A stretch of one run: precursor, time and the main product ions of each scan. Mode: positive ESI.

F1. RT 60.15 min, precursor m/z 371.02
#m/z;Relative
328.9370;999
194.9683;406
311.0372;263
352.9708;226
295.0388;123
268.8760;90
116.9578;35
252.8627;31
329.9209;27
203.1167;26
353.9782;25
314.1214;24
237.0937;22
234.9907;20
286.9789;19
160.9305;18
310.3664;15
325.2866;14

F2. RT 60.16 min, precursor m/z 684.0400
#m/z;Relative
428.9830;999
341.0399;448
665.2895;236
355.0688;209
666.3478;140
430.0197;127
628.9157;90
267.0035;63
626.9321;54
358.6891;47
342.0402;45
324.9883;35
488.8649;35
646.7094;26
356.0709;26
630.0039;26
221.1675;26
281.1014;25

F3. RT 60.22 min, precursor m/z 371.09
#m/z;Relative
328.9251;999
195.0252;217
310.9448;199
353.0246;146
295.0174;68
268.9020;42
177.1243;37
237.0811;32
132.9704;31
286.9055;20
203.0679;15
116.9486;14
161.0236;12
327.2263;12
283.1158;11
252.8658;11
265.1841;10

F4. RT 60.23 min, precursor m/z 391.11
#m/z;Relative
148.9413;999
279.0442;380
166.9722;245
260.7615;117
371.9411;102
112.9253;64
260.0250;34
373.1037;16
121.0331;12

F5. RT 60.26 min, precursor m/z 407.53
#m/z;Relative
194.9594;999
346.8479;668
389.1224;436
351.2664;123
388.3856;111
360.8777;108
390.1825;98
364.9599;76
347.9529;58
295.1601;57
364.2999;55
293.2454;49
213.1829;48
378.6667;47
116.9503;38
361.9044;37
363.4441;36
360.2149;36

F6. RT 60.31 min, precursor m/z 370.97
#m/z;Relative
329.0128;999
311.0421;211
195.0764;154
352.9761;131
295.0448;68
133.0846;66
177.0275;51
268.9977;49
265.1284;32
327.2378;25
237.1373;23
283.2048;23
203.1432;21
312.8753;18
221.0483;15
252.9063;13

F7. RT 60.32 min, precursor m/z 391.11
#m/z;Relative
148.9460;999
278.9688;383
166.9711;266
371.9751;102
112.9986;69

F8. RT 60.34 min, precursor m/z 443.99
#m/z;Relative
427.1901;999
426.2094;679
382.9584;495
425.1601;360
399.0695;340
384.0193;265
396.9548;173
195.0649;166
397.8575;141
414.8843;126
387.1567;120
381.2173;118
368.8592;113
299.1137;100
325.2562;95
409.1893;93
407.1167;92
385.1091;90

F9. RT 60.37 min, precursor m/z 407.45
#m/z;Relative
346.8353;999
195.0478;952
389.0511;669
351.2692;210
361.0075;178
389.9325;171
364.7578;159
295.2845;105
292.9512;81
360.2382;77
213.0799;67
362.3041;61
364.1278;59
390.8251;55
407.4532;53
337.1555;49
347.9488;47
371.2444;43

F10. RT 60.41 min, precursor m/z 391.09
#m/z;Relative
148.9640;999
278.9839;389
166.9094;260
371.9599;131
260.7467;119
113.0383;72
259.8517;23
372.9944;12

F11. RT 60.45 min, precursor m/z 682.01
#m/z;Relative
664.3008;999
663.3397;922
626.9666;116
644.7636;21
486.9495;20
628.0256;17

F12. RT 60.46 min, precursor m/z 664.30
#m/z;Relative
607.3348;999
608.3312;836
551.2701;347
552.2980;310
495.2127;36
496.2000;25

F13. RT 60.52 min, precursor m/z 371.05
#m/z;Relative
328.9348;999
195.0345;382
310.9595;279
353.0461;227
294.9501;117
268.9618;75
116.8827;38
286.9810;33
329.9229;29
203.0853;28
252.8308;24
237.0536;23
314.2153;21
234.9410;20
354.1013;19
160.9182;19
352.3867;16
325.3411;13

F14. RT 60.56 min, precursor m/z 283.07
#m/z;Relative
133.0508;999
177.0628;943
89.0320;605
195.1071;225
239.1162;172
265.1025;149
221.1074;99
247.1912;22
264.0800;14

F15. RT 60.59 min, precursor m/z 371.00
#m/z;Relative
328.9284;999
195.0106;239
311.0380;195
353.0132;136
295.0504;64
268.8570;42
132.9731;26
237.0872;23
177.1011;22
116.9606;20
283.0994;18
286.9170;13
252.9042;11
203.1112;11

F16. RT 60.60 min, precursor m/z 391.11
#m/z;Relative
148.9586;999
278.9810;354
166.9637;254
371.9932;120
112.9792;61
259.7075;21
373.0597;11

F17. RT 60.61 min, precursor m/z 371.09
#m/z;Relative
328.9580;999
194.9508;383
310.9525;280
352.9883;252
295.0171;120
268.8934;79
116.8926;38
330.0482;34
252.8239;31
234.9156;30
353.9469;30
286.9540;27
203.1307;26
237.0903;21
314.1501;20
160.9366;16
311.9949;14
196.0272;12

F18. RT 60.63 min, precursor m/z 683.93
#m/z;Relative
429.0203;999
340.9929;452
665.3458;389
355.0768;213
666.3190;137
628.9611;108
626.9177;64
266.9706;57
664.6790;49
358.7526;46
430.1242;43
629.9758;36
488.8670;36
325.0493;36
646.8210;32
445.0569;30
281.0837;26
221.1100;25

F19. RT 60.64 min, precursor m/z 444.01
#m/z;Relative
427.2414;999
382.8908;491
426.1400;289
425.0591;249
384.1231;226
399.0546;223
397.0059;142
249.2284;131
194.9917;103
398.0531;98
307.0176;97
408.1947;89
288.9381;87
385.0679;81
422.3987;80
399.9637;73
367.0277;65
387.0560;65

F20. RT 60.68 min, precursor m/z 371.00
#m/z;Relative
328.9503;999
311.0530;204
195.0683;197
353.0775;88
295.0020;61
268.9720;39
177.1102;38
133.0278;29
237.1277;21
327.1986;20
252.8352;17
203.0226;15
160.9713;13
265.0182;11
283.1916;11
116.9717;11
286.9134;10

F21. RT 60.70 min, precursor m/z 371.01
#m/z;Relative
328.9503;999
194.9773;400
310.9109;268
352.9933;251
294.9063;127
269.0134;80
203.0704;32
116.8940;31
252.8365;29
314.2193;29
237.1419;24
234.9889;23
287.0270;21
330.0370;21
354.0185;21
160.9700;19
158.9058;14
325.2528;14

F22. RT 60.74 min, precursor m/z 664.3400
#m/z;Relative
608.3301;999
607.5015;499
552.2503;371
551.2479;177
496.3521;37
495.2447;23

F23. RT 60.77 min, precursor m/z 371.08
#m/z;Relative
328.9534;999
195.0503;216
311.0198;197
352.9862;121
295.0139;58
133.0869;45
268.9486;41
237.0858;30
177.0601;28
287.0887;20
252.9400;19
116.9836;17
283.2587;16
203.1964;13
327.1919;13

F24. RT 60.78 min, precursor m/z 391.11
#m/z;Relative
148.9636;999
278.9701;382
166.9243;276
372.0030;100
113.0222;76
259.7865;25
372.9984;12

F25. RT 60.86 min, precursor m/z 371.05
#m/z;Relative
328.9262;999
177.1716;272
195.0197;247
132.9519;238
353.0718;220
310.9968;218
221.1122;109
283.1136;75
327.2729;72
295.0155;60
350.9164;44
268.8936;43
237.0094;28
265.1220;25
343.1532;22
252.7558;21
161.0851;17
315.0543;14

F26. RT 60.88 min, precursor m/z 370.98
#m/z;Relative
328.9747;999
194.9568;411
310.9011;275
352.9195;259
295.0023;120
268.9641;76
116.9337;36
252.8654;30
203.0672;28
237.1094;27
287.0267;25
330.0134;25
324.3091;25
314.1601;23
235.0031;19
160.9829;19
354.0402;17
313.0041;16

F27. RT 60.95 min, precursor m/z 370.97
#m/z;Relative
329.0062;999
311.0424;205
194.9528;194
353.0765;138
294.9725;51
269.0021;46
177.0495;43
133.0628;37
283.2399;26
237.0981;21
252.9062;20
203.0505;17
116.9407;17
160.9832;12
220.9810;12
287.0146;11

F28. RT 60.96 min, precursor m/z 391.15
#m/z;Relative
148.9617;999
279.0453;361
166.9145;248
372.0009;132
113.0011;67
373.1175;17

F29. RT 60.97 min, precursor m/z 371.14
#m/z;Relative
328.9660;999
194.9495;361
310.9520;276
352.9500;252
294.9771;114
330.0362;73
268.9154;73
116.9604;34
354.0002;30
237.0555;28
203.1172;28
286.9986;27
252.9469;24
234.9666;23
312.0222;20
196.0500;19
314.2385;16
161.0055;13

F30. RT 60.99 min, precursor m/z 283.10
#m/z;Relative
132.9940;999
176.9827;797
89.0389;594
195.1396;231
239.0642;182
265.0300;156
221.1846;59
247.1241;19
151.0939;12

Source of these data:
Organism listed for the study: Uncultured marine microbial community
MS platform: LTQ
Study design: Intact polar lipids were extracted from marine particulate organic matter collected in the water column of a Pacific Ocean trench region. Runs are labelled by sampling depth and ionization mode.
Run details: method: positive ionization, LTQ; extract: intact polar lipids; setting: water column depth 140 m; material: marine particulate organic matter
Title: Intact Polar Lipids from Marine Particulate Org Surface
Accession: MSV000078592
